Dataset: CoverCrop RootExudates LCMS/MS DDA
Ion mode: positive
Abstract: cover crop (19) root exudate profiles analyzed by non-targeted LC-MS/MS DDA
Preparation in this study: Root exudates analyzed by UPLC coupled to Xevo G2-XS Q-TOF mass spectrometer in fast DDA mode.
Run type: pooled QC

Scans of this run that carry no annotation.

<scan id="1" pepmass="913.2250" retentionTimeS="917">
<mass_to_charge>210.0609 304.1856 333.2086 434.1963 636.4010 913.2208</mass_to_charge>
<int>61 70 100 100 67 55</int>
</scan>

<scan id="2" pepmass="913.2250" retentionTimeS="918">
<mass_to_charge>137.0611 372.1143 913.2263</mass_to_charge>
<int>41 74 100</int>
</scan>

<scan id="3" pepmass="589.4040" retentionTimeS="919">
<mass_to_charge>89.0635 147.0101 299.0876 347.0213 393.2170 514.2439 589.4016</mass_to_charge>
<int>80 20 20 21 21 22 100</int>
</scan>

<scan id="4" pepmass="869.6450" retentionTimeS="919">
<mass_to_charge>207.1295 234.1730 777.5353 823.9585 829.9124 869.6483</mass_to_charge>
<int>6 7 8 9 7 100</int>
</scan>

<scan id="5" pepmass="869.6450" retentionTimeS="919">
<mass_to_charge>231.0573 247.1241 365.0249 442.1759 597.2250 671.0441 714.9635 718.9669 792.6843</mass_to_charge>
<int>32 38 30 32 44 100 59 35 46</int>
</scan>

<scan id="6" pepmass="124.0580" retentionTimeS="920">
<mass_to_charge>66.0472 80.0511 83.0586 83.0644 83.0696 84.0665 107.0597 107.0658</mass_to_charge>
<int>27 15 100 75 13 76 16 23</int>
</scan>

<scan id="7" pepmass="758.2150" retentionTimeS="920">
<mass_to_charge>147.0530 147.0691 207.0245 210.0727 221.0780 221.0884 245.1190 281.0536 282.0590 295.1005 341.0140 341.0298 353.1180 355.0706 356.0679 413.0680 415.0383 429.0871 431.0623 440.1174 503.0999 503.1124 504.1036 504.1259 504.7830 617.5120 685.5840 700.4095</mass_to_charge>
<int>7 8 4 4 7 16 4 100 13 5 12 6 6 16 8 4 9 39 4 5 8 23 8 4 4 4 12 4</int>
</scan>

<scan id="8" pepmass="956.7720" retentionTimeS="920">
<mass_to_charge>243.1731 633.1455 668.0588 751.5447 752.8939 827.1916 874.9337 928.6174 956.7695</mass_to_charge>
<int>7 5 6 15 15 6 5 7 100</int>
</scan>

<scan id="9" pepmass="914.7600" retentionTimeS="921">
<mass_to_charge>403.9155 592.7601 623.1769 643.5517 671.4849 694.5972 695.1464 696.9742 766.9496 785.4195 897.2449 914.7601</mass_to_charge>
<int>6 6 5 12 5 6 5 7 5 9 5 100</int>
</scan>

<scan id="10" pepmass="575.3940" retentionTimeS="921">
<mass_to_charge>173.0898 191.0571 205.1057 247.0690 281.1747 355.0227 371.1728 454.9500 519.3939 529.2476</mass_to_charge>
<int>30 33 32 40 30 33 100 40 37 45</int>
</scan>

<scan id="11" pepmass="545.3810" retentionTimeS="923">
<mass_to_charge>158.9711 217.0425 279.0813 281.1599 361.1511 363.0497 423.1993 440.2698 487.0058 504.3595</mass_to_charge>
<int>55 61 55 64 55 58 55 100 58 67</int>
</scan>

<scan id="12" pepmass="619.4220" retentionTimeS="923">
<mass_to_charge>123.9411 290.1032 317.2815 319.1411 333.1669 451.1872 573.4593 578.1627 619.4263</mass_to_charge>
<int>4 4 4 5 5 4 4 4 100</int>
</scan>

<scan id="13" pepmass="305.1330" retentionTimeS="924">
<mass_to_charge>163.0001 208.0780 237.0691 261.1366 262.1553 305.1360</mass_to_charge>
<int>88 81 61 64 88 100</int>
</scan>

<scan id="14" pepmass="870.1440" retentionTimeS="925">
<mass_to_charge>466.3286 556.9404 564.9504 666.9966 741.1550 787.9848 797.5572 841.9152 870.1461</mass_to_charge>
<int>4 6 4 3 3 4 3 3 100</int>
</scan>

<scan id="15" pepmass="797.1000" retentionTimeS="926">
<mass_to_charge>327.2723 343.9859 483.2671 526.9299 544.9165 594.9301 649.0576 661.0532 716.9131 780.0045 782.7765 797.0939</mass_to_charge>
<int>5 5 11 5 5 7 4 6 4 4 5 100</int>
</scan>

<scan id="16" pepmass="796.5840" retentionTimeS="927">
<mass_to_charge>162.0123 321.2615 323.1247 364.9319 495.4035 525.0874 563.0460 769.4673 796.5883</mass_to_charge>
<int>6 5 4 5 5 5 5 5 100</int>
</scan>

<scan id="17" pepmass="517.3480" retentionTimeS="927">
<mass_to_charge>178.0562 222.0445 251.0981 265.1842 266.9984 460.2581 472.2110</mass_to_charge>
<int>64 71 71 71 100 86 68</int>
</scan>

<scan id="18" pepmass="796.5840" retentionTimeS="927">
<mass_to_charge>273.0740 329.1330 585.4362 699.8871 768.4573 796.5768</mass_to_charge>
<int>12 11 14 8 10 100</int>
</scan>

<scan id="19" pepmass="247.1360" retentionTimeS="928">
<mass_to_charge>83.0596 93.0697 107.0610 108.0638 124.0854 124.0948 125.0906 129.0710 141.0138 148.0779 148.0828 148.0892 149.0830 159.0143 163.0845 165.1122 173.0501 177.0863 189.1178 201.0433 202.0542 207.0327</mass_to_charge>
<int>2 2 3 3 100 40 15 2 3 3 6 9 3 3 2 2 3 3 3 6 3 5</int>
</scan>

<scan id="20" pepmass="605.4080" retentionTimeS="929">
<mass_to_charge>74.0958 273.1118 277.1061 282.2106 283.8485 292.2464 343.1590 347.1668 360.4250 368.0304 377.3359 437.2372 438.2245 489.4185 503.3646 537.9754 594.4677 596.3218</mass_to_charge>
<int>41 83 72 39 100 33 59 37 52 41 41 44 43 48 44 37 96 56</int>
</scan>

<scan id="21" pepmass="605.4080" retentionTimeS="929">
<mass_to_charge>231.0583 239.1495 309.1689 337.1376 388.2514 412.9630 437.2245 522.9719 523.9477 559.3367 594.0368 605.4006</mass_to_charge>
<int>59 41 34 41 31 31 80 34 28 31 62 100</int>
</scan>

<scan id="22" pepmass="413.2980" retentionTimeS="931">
<mass_to_charge>107.9711 127.0351 200.1991 205.0813 217.1053 254.9285 264.9959</mass_to_charge>
<int>100 45 52 45 47 52 95</int>
</scan>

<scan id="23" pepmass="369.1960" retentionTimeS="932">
<mass_to_charge>91.0501 108.0626 136.0850 139.0171 167.0648 206.1277 217.0338 221.1137 236.0979 249.1374 251.1241 263.1177 266.9987 280.1491 281.1281 295.1825 329.2187 334.1725</mass_to_charge>
<int>60 69 52 60 48 43 52 57 45 50 48 55 52 69 100 55 52 62</int>
</scan>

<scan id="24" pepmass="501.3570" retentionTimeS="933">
<mass_to_charge>118.9699 135.0857 165.0342 175.0806 215.0849 261.1345 295.1724 360.2018 415.0263 417.3377 456.2916 461.9393 491.9153</mass_to_charge>
<int>32 32 37 59 38 29 100 30 30 40 98 68 32</int>
</scan>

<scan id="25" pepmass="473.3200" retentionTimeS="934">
<mass_to_charge>218.0853 322.1105 324.9812 362.3531 382.0116 382.2792</mass_to_charge>
<int>45 45 62 68 65 100</int>
</scan>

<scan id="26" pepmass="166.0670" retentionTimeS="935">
<mass_to_charge>83.0635 107.0616 123.0498 123.0778 124.0041 124.0543 124.0852 124.0941 125.0718 138.1187 166.0665</mass_to_charge>
<int>20 6 5 6 6 6 100 17 7 10 13</int>
</scan>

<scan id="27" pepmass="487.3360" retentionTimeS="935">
<mass_to_charge>401.1754 419.0249 441.1808 444.0230 448.2638 457.7022</mass_to_charge>
<int>59 100 54 46 46 92</int>
</scan>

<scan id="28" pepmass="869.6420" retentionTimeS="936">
<mass_to_charge>100.1123 144.0137 643.3663 749.5507 846.7189 869.6437</mass_to_charge>
<int>5 6 5 5 7 100</int>
</scan>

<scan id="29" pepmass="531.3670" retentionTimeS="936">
<mass_to_charge>107.9705 191.1129 226.9530 233.0509 326.7251 327.1709 364.1994 460.2057 486.4186</mass_to_charge>
<int>85 36 47 67 45 100 60 33 95</int>
</scan>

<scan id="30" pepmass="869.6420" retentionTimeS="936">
<mass_to_charge>174.9999 467.7608 504.9604 563.5503 740.5053 829.7452 854.7134 869.6404</mass_to_charge>
<int>5 5 6 6 5 6 4 100</int>
</scan>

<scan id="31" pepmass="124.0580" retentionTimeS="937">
<mass_to_charge>83.0596 94.0679 95.0626 107.0597 107.0736</mass_to_charge>
<int>100 23 9 10 17</int>
</scan>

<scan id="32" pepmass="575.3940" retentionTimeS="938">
<mass_to_charge>170.9652 198.2006 203.1064 280.2589 438.1533</mass_to_charge>
<int>62 100 47 50 45</int>
</scan>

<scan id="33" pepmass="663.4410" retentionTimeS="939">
<mass_to_charge>132.9926 333.1663 341.3358 494.3592 495.2721 496.2604 496.2737 528.9821 532.1616 551.3230 551.3465 552.3356 569.1163 580.9768 607.3953 608.3928 608.4232 635.4269</mass_to_charge>
<int>5 3 3 3 32 4 3 3 3 74 37 27 3 4 100 58 17 3</int>
</scan>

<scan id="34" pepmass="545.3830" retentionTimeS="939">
<mass_to_charge>206.9451 307.7359 337.0518 342.2974 353.0322</mass_to_charge>
<int>72 92 100 72 72</int>
</scan>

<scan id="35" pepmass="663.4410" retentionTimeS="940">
<mass_to_charge>89.0606 107.9625 147.0373 245.0759 385.8718 430.2576 495.2567 495.2781 496.2696 551.3300 552.3441 578.9070 607.3914 608.3881 608.4102 608.4666 608.7514 655.4055</mass_to_charge>
<int>5 5 4 4 4 4 19 14 8 100 23 5 93 32 32 5 6 5</int>
</scan>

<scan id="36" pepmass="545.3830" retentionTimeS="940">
<mass_to_charge>96.0920 161.0572 268.2516 282.9341 403.2403</mass_to_charge>
<int>100 78 87 78 78</int>
</scan>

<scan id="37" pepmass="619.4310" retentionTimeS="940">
<mass_to_charge>75.1006 173.1500 239.0863 280.9370 323.9526 411.1934 492.9833 518.9676 556.4210</mass_to_charge>
<int>77 59 51 54 92 59 51 46 100</int>
</scan>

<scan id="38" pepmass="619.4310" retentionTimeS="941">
<mass_to_charge>124.0897 239.1632 255.9504 299.0638 301.0690 323.0083 482.9553 536.9850 538.9623 578.5134 619.4330</mass_to_charge>
<int>4 17 4 4 4 5 6 6 3 4 100</int>
</scan>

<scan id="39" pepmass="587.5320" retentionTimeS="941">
<mass_to_charge>217.0812 227.1369 228.0052 443.2070 526.2525 546.9687 551.2565 584.1743 587.5391</mass_to_charge>
<int>6 6 5 5 7 6 6 6 100</int>
</scan>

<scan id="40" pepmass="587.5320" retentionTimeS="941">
<mass_to_charge>113.1053 231.0615 445.1612 525.1567 577.3330 578.5747</mass_to_charge>
<int>55 73 100 79 58 61</int>
</scan>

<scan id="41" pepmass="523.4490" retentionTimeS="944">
<mass_to_charge>110.0655 198.1327 269.8811 284.9771 463.1969 475.3251 523.4415</mass_to_charge>
<int>35 42 100 35 42 40 47</int>
</scan>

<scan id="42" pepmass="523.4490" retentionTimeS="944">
<mass_to_charge>107.0910 133.0866 177.1213 351.1229 410.1815 439.1151 441.1992 442.7726 488.2565 521.9416</mass_to_charge>
<int>52 41 72 41 65 54 52 72 100 43</int>
</scan>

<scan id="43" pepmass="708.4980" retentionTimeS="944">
<mass_to_charge>488.2983 495.2740 536.7101 551.3091 551.3309 552.3265 581.2622 606.9501 607.3770 607.3969 607.4144 608.3850 608.4212 616.4243 617.4156 623.2383 662.4260 663.3767 663.4116 663.4520 664.4362 664.4729 665.4428 666.1602 685.4805 708.5020</mass_to_charge>
<int>4 4 4 3 11 9 6 5 17 29 14 9 4 5 3 7 4 4 4 100 4 20 4 3 4 24</int>
</scan>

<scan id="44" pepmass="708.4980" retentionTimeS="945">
<mass_to_charge>127.0144 312.0386 321.2410 404.1663 516.7087 526.0533 535.5522 551.3088 551.3423 552.3553 581.1392 607.3939 608.3959 608.4314 609.4007 663.4298 663.4537 664.4603 664.4876 706.4551 708.4933</mass_to_charge>
<int>3 3 6 3 5 6 3 4 6 5 4 15 9 3 3 20 100 26 19 3 12</int>
</scan>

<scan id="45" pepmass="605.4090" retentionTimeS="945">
<mass_to_charge>196.8819 249.1072 259.0913 329.1944 411.4633 519.3822 521.2672 551.3304</mass_to_charge>
<int>78 67 100 100 67 81 93 93</int>
</scan>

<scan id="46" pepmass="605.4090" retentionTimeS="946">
<mass_to_charge>263.9999 332.9730 437.2314 465.2391 517.3591 521.2630</mass_to_charge>
<int>58 44 44 49 56 100</int>
</scan>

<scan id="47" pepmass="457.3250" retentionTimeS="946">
<mass_to_charge>135.0809 287.1214 360.0388 384.2420 389.3447 417.2802 419.2227 448.7106</mass_to_charge>
<int>71 93 68 82 100 93 79 96</int>
</scan>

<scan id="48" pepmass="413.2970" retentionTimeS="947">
<mass_to_charge>163.0950 166.0600 201.0429 215.0742 230.0781 234.1402 243.9246 246.1644 274.0276 293.2706 328.1224 345.0537 373.2140 405.4648 413.2915</mass_to_charge>
<int>7 25 9 7 8 8 7 7 8 23 7 7 9 7 100</int>
</scan>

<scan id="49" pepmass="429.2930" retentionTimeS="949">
<mass_to_charge>90.9781 107.9596 107.9643 203.0335 238.0977 286.8606 301.1867 311.3028 345.2323 369.2123</mass_to_charge>
<int>28 30 31 33 31 33 94 100 52 56</int>
</scan>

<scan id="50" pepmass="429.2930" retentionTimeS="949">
<mass_to_charge>79.0145 95.0891 103.0190 158.9630 175.0378 255.1353 257.1269 278.1571 285.0931 338.2528</mass_to_charge>
<int>26 100 25 26 21 24 22 20 22 23</int>
</scan>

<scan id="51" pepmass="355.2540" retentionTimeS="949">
<mass_to_charge>79.0548 108.0517 109.0241 151.0681 167.0687 179.0775 206.0885 220.0658 229.0124 229.1455 238.1136 253.0977 253.1709 265.1453 271.2081 277.9091 290.1904 295.2148</mass_to_charge>
<int>86 61 78 75 50 61 64 50 53 72 69 100 58 69 50 56 69 78</int>
</scan>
